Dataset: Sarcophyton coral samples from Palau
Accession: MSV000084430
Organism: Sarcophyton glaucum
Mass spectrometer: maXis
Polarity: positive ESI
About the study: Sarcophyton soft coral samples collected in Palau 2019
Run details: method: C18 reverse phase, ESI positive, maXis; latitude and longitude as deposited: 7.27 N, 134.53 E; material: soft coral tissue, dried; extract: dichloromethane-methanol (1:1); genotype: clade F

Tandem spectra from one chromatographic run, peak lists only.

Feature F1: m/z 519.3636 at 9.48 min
223.0757 1
237.1032 1
237.1295 2
262.2358 1
293.1255 1
295.1042 2
407.2356 19
408.2395 5
500.4809 2
501.4805 2
516.4487 1
517.3846 23
517.4529 2
519.3631 100

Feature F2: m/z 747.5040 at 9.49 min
137.0337 1
184.0522 1
311.2477 2
359.2488 1
493.2743 7
494.2826 1
495.2901 15
496.2954 5
497.2977 1
687.4792 2
744.5544 2
744.6163 1
745.5027 3
747.5054 100

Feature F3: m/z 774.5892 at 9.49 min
104.0766 19
132.0745 8
184.0524 13
211.1303 2
299.1906 2
519.3630 2
575.4249 3
576.4387 2
705.5079 2
717.4826 2
771.5123 4
772.5035 2
772.5802 2
774.5891 100

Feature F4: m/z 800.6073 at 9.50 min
86.0618 1
104.0760 21
105.0791 1
132.0749 9
178.0872 2
184.0518 6
472.3603 1
544.3625 1
575.4229 1
631.4938 1
797.5724 3
798.5309 2
798.5827 1
800.6080 100

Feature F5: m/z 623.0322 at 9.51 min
165.1411 6
207.1557 7
331.9427 7
369.1949 25
393.9637 16
413.9691 11
415.9668 12
455.9847 16
475.9899 17
477.9850 27
540.0043 76
541.0077 9
558.0151 21
623.0322 100

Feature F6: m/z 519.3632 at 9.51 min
109.0714 4
237.0935 2
237.1323 7
407.2345 11
408.2410 4
500.4808 7
501.4851 3
516.4051 3
516.4483 3
517.3832 100
517.4532 3
519.3633 69

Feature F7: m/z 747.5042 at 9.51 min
104.0757 3
137.0347 5
184.0532 3
210.1662 3
493.2768 11
495.2905 12
496.2882 4
687.4929 5
688.4918 3
689.4927 4
744.4906 21
744.6124 3
745.5054 17
747.5051 100

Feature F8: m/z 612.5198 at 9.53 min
84.9946 21
95.0529 2
144.0768 5
177.1425 7
195.1548 8
239.2202 4
257.2335 4
297.1940 25
298.1979 5
355.1789 3
356.2718 2
609.4120 3
610.5013 5
612.5192 100

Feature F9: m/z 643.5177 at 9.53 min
262.2386 64
263.2422 16
280.2499 27
355.2157 7
385.1924 6
500.4795 100
501.4830 38
502.4886 7
518.4908 97
519.4944 36
520.4969 12
583.4362 6
640.4505 6
641.4442 10

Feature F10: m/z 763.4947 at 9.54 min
137.0328 6
184.0523 15
339.1827 69
340.1852 10
353.2006 17
354.2028 5
433.2650 7
447.2814 7
448.2881 4
625.5193 9
626.5209 3
760.5919 4
761.5135 4
763.4949 100

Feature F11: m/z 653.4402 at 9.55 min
84.9942 37
147.0929 15
334.3012 17
337.1657 56
338.1707 23
339.2415 26
397.1897 100
399.2076 20
514.4965 30
532.5072 22
593.4174 19
650.5363 41
651.5361 26
653.4450 90

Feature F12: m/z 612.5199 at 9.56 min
84.9943 19
95.0533 2
144.0766 4
177.1428 6
195.1541 8
239.2216 4
257.2320 4
297.1939 26
298.1975 5
356.2729 2
502.3079 3
609.4116 2
610.5055 5
612.5195 100

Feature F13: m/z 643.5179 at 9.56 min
262.2390 59
263.2422 13
280.2501 20
339.1815 5
355.1798 8
500.4803 96
501.4830 36
502.4889 9
518.4897 100
519.4948 39
520.4988 15
625.5054 5
640.4477 6
641.4423 10

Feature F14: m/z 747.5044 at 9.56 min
239.2218 1
243.0679 1
313.2630 2
314.2641 1
475.3232 1
491.2587 7
492.2611 2
493.2742 1
495.2878 1
497.3048 15
498.3090 4
499.3110 1
687.4811 1
747.5037 100

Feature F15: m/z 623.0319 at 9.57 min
331.9457 8
351.9517 7
369.1942 34
393.9630 17
413.9712 9
415.9666 9
455.9836 14
457.9779 6
475.9909 17
477.9852 26
540.0042 74
541.0034 9
558.0161 27
623.0318 100

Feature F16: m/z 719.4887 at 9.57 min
184.0523 100
185.0553 5
289.2047 4
355.2155 50
356.2186 10
465.2563 8
467.2708 3
571.4688 3
659.4645 39
660.4700 18
661.4778 4
716.5541 7
717.5304 8
719.4900 29

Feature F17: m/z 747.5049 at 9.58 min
184.0515 1
239.2204 1
307.2152 1
313.2628 2
314.2662 1
475.3232 1
491.2596 8
492.2625 2
497.3056 18
498.3087 5
499.3108 1
690.5101 1
745.5203 1
747.5040 100

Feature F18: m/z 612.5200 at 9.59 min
84.9944 17
95.0531 2
144.0767 4
177.1420 7
195.1548 7
239.2213 4
257.2340 3
297.1945 24
298.1983 5
356.2704 2
502.3125 2
609.3366 2
610.5032 5
612.5197 100

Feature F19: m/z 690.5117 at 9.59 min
152.0431 1
275.1852 1
374.2951 13
375.2989 3
376.3111 2
438.2964 30
439.3003 10
440.2964 2
626.5118 27
627.5158 13
628.5187 3
687.4871 2
688.4880 1
690.5115 100

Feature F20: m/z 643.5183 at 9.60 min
262.2385 67
263.2408 12
280.2498 22
337.1657 5
500.4792 95
501.4826 34
502.4880 9
518.4908 100
519.4941 38
520.5005 15
625.5041 4
640.4471 5
641.4235 8
641.4598 8

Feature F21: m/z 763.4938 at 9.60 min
184.0533 13
339.1777 4
353.2003 41
354.2013 12
433.2672 10
434.2755 6
509.2891 4
597.4495 4
625.5172 8
626.5165 6
761.4767 7
761.5225 7
761.8700 3
763.4962 100

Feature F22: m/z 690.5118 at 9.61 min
152.0429 2
275.1837 2
374.2944 18
375.2993 5
376.3090 2
438.2964 41
439.2996 11
440.2983 2
626.5125 30
627.5159 14
628.5209 3
687.4844 2
688.4877 2
690.5111 100

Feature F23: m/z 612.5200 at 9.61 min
84.9943 14
95.0530 2
121.0731 2
144.0764 4
177.1418 5
195.1541 7
239.2222 4
257.2328 3
297.1941 25
298.1984 4
356.2712 3
609.3366 2
610.5066 5
612.5190 100

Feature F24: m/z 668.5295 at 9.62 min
108.0174 17
147.9879 18
334.3001 11
352.3123 100
353.3148 27
355.2160 14
416.3131 32
417.3167 9
540.4721 14
558.4808 18
559.4876 7
609.4486 14
665.4982 17
666.5034 12

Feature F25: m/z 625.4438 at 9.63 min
369.1958 18
370.1991 4
371.2085 2
393.9629 3
455.9847 3
475.9897 3
477.9852 5
540.0048 12
541.0068 3
558.0153 4
622.0288 100
623.0331 24
625.4438 8

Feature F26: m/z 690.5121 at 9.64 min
374.2938 19
375.2972 4
385.2285 6
438.2970 43
439.2993 10
440.2969 3
449.2617 8
451.2793 6
626.5106 30
627.5156 18
630.5467 3
687.4844 20
688.4906 11
690.5110 100

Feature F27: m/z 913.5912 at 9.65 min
311.2509 2
314.2660 1
419.2456 1
437.1882 1
517.2809 2
657.3449 4
659.3649 5
660.3689 2
683.5316 1
684.5172 1
747.5004 1
910.6100 1
911.5810 1
913.5912 100

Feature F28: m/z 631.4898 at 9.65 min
121.0734 4
237.0957 6
325.2036 24
326.2089 10
327.2185 5
370.2025 5
371.2057 4
373.2258 39
374.2277 8
572.4683 4
575.4266 12
628.4567 29
629.4715 100
631.4885 62

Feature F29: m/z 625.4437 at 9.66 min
331.9430 3
369.1951 33
370.1986 8
393.9637 4
415.9667 3
455.9839 3
475.9907 4
477.9846 5
540.0037 14
541.0078 3
558.0167 4
622.0283 100
623.0314 24
625.4421 13

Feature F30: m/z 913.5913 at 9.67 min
323.1302 3
341.1464 4
419.2455 3
517.2744 14
518.2739 4
597.4518 2
599.4595 2
659.3542 3
683.5245 6
684.5237 7
910.6652 3
911.5805 4
911.6410 3
913.5901 100
